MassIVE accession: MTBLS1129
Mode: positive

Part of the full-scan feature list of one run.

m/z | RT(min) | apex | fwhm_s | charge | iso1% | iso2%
407.211 | 2.16 | 1.2e4 | 2 | 2 | 40 | -
360.500 | 2.16 | 1.1e4 | 2 | 3 | 54 | -
533.257 | 2.16 | 6.5e3 | 1 | - | - | -
400.123 | 2.16 | 1.0e4 | 3 | - | - | -
520.115 | 2.16 | 6.4e3 | 2 | 2 | 43 | -
493.152 | 2.17 | 5.7e3 | 2 | 2 | 54 | -
257.979 | 2.18 | 7.3e3 | 3 | - | - | -
243.133 | 2.18 | 5.4e3 | 2 | - | - | -
506.460 | 2.18 | 5.3e3 | 2 | - | - | -
409.553 | 2.19 | 1.1e4 | 2 | - | - | -
302.413 | 2.19 | 9.6e3 | 2 | - | - | -
490.785 | 2.19 | 6.9e3 | 2 | 2 | 45 | -
128.019 | 2.19 | 1.6e4 | 107 | - | - | -
421.531 | 2.19 | 8.2e3 | 2 | - | - | -
70.013 | 2.19 | 5.9e3 | 93 | - | - | -
408.881 | 2.20 | 3.0e4 | 2 | 1 | 10 | -
207.109 | 2.20 | 2.7e4 | 2 | - | - | -
612.814 | 2.20 | 7.0e3 | 3 | 2 | 69 | -
236.999 | 2.20 | 5.6e3 | 9 | - | - | -
142.976 | 2.21 | 2.7e4 | 25 | - | - | -
516.763 | 2.21 | 1.2e4 | 2 | - | - | -
291.114 | 2.21 | 7.6e3 | 2 | - | - | -
257.975 | 2.21 | 6.3e3 | 10 | - | - | -
543.278 | 2.21 | 1.9e4 | 2 | 1 | 27 | -
409.187 | 2.21 | 1.2e4 | 2 | 2 | 26 | -
544.910 | 2.21 | 7.4e3 | 2 | - | - | -
409.437 | 2.21 | 7.0e3 | 2 | - | - | -
433.566 | 2.21 | 7.0e3 | 2 | 3 | 72 | -
334.159 | 2.22 | 1.7e4 | 2 | 1 | 17 | -
343.166 | 2.22 | 1.5e4 | 1 | 1 | 23 | -
403.890 | 2.22 | 7.4e3 | 2 | - | - | -
417.244 | 2.22 | 3.9e4 | 2 | 1 | 18 | -
446.261 | 2.22 | 2.1e4 | 3 | 1 | 24 | -
593.328 | 2.22 | 1.8e4 | 2 | 1 | 27 | -
316.141 | 2.22 | 1.7e4 | 2 | 2 | 32 | -
402.189 | 2.22 | 8.8e3 | 3 | 2 | 39 | -
630.342 | 2.23 | 1.4e4 | 2 | 1 | 33 | -
373.199 | 2.23 | 1.3e4 | 2 | - | - | -
392.167 | 2.23 | 5.3e3 | 1 | - | - | -
384.184 | 2.23 | 2.8e4 | 2 | 2 | 38 | -
729.412 | 2.23 | 2.0e4 | 2 | 1 | 29 | 9
413.200 | 2.23 | 1.2e4 | 2 | - | - | -
472.757 | 2.23 | 1.2e4 | 2 | 2 | 44 | -
356.208 | 2.23 | 1.1e4 | 2 | 2 | 37 | -
213.159 | 2.23 | 7.4e3 | 2 | - | - | -
430.231 | 2.23 | 5.3e3 | 2 | - | - | -
485.355 | 2.24 | 5.5e3 | 2 | - | - | -
606.316 | 2.24 | 8.2e3 | 2 | 2 | 68 | -
420.258 | 2.25 | 9.7e3 | 2 | 1 | 23 | -
621.760 | 2.25 | 5.9e3 | 1 | 2 | 62 | -
226.037 | 2.26 | 7.8e3 | 2 | - | - | -
391.227 | 2.26 | 3.2e4 | 2 | 1 | 8 | -
266.648 | 2.26 | 9.3e3 | 1 | - | - | -
390.213 | 2.26 | 5.9e3 | 2 | - | - | -
586.334 | 2.26 | 5.9e3 | 2 | 2 | 61 | -
391.567 | 2.27 | 1.7e4 | 2 | - | - | -
229.155 | 2.27 | 1.7e4 | 2 | - | - | -
466.219 | 2.27 | 8.0e3 | 2 | 2 | 44 | -
270.191 | 2.27 | 7.1e3 | 3 | - | - | -
364.716 | 2.27 | 5.1e3 | 2 | - | - | -
255.942 | 2.27 | 1.2e4 | 5 | - | - | -
318.509 | 2.27 | 8.4e3 | 2 | - | - | -
476.761 | 2.28 | 2.3e4 | 2 | 2 | 46 | -
318.514 | 2.28 | 7.5e3 | 2 | - | - | -
462.226 | 2.28 | 6.1e3 | 2 | - | - | -
291.104 | 2.28 | 1.6e4 | 2 | - | - | -
181.072 | 2.28 | 1.2e4 | 2 | - | - | -
218.151 | 2.28 | 7.4e3 | 55 | - | - | -
397.708 | 2.28 | 6.4e3 | 2 | - | - | -
255.944 | 2.29 | 1.3e4 | 23 | - | - | -
279.092 | 2.29 | 7.9e3 | 11 | 1 | 18 | -
232.927 | 2.29 | 6.7e3 | 5 | - | - | -
366.522 | 2.29 | 6.1e3 | 3 | 3 | 52 | -
557.785 | 2.29 | 5.2e3 | 2 | 2 | 75 | -
340.684 | 2.29 | 1.4e4 | 3 | 2 | 40 | -
136.062 | 2.30 | 9.2e3 | 5 | - | - | -
273.955 | 2.30 | 8.4e3 | 13 | - | - | -
298.096 | 2.30 | 2.4e4 | 3 | 1 | 12 | -
345.149 | 2.30 | 1.1e4 | 2 | - | - | -
239.149 | 2.30 | 1.1e4 | 3 | - | - | -
543.805 | 2.30 | 5.9e3 | 3 | 2 | 87 | -
230.138 | 2.30 | 5.4e3 | 2 | - | - | -
561.561 | 2.30 | 5.1e3 | 2 | - | - | -
376.122 | 2.31 | 8.2e3 | 3 | - | - | -
544.059 | 2.31 | 8.0e3 | 2 | 2 | 37 | -
588.819 | 2.31 | 5.3e3 | 3 | - | - | -
428.228 | 2.31 | 8.5e3 | 2 | 3 | 71 | -
358.109 | 2.31 | 8.4e3 | 3 | - | - | -
566.256 | 2.31 | 6.0e3 | 2 | - | - | -
440.876 | 2.31 | 5.9e3 | 2 | 3 | 64 | -
568.744 | 2.31 | 5.3e3 | 2 | - | - | -
758.754 | 2.31 | 5.0e3 | 2 | - | - | -
277.137 | 2.32 | 2.8e4 | 2 | - | - | -
569.319 | 2.32 | 9.4e3 | 2 | - | - | -
346.857 | 2.32 | 8.8e3 | 2 | - | - | -
100.112 | 2.32 | 8.4e3 | 2 | - | - | -
569.067 | 2.32 | 8.2e3 | 2 | 2 | 80 | -
641.833 | 2.32 | 8.0e3 | 2 | 2 | 74 | -
551.560 | 2.32 | 6.8e3 | 2 | - | - | -
629.361 | 2.32 | 1.1e4 | 2 | - | - | -
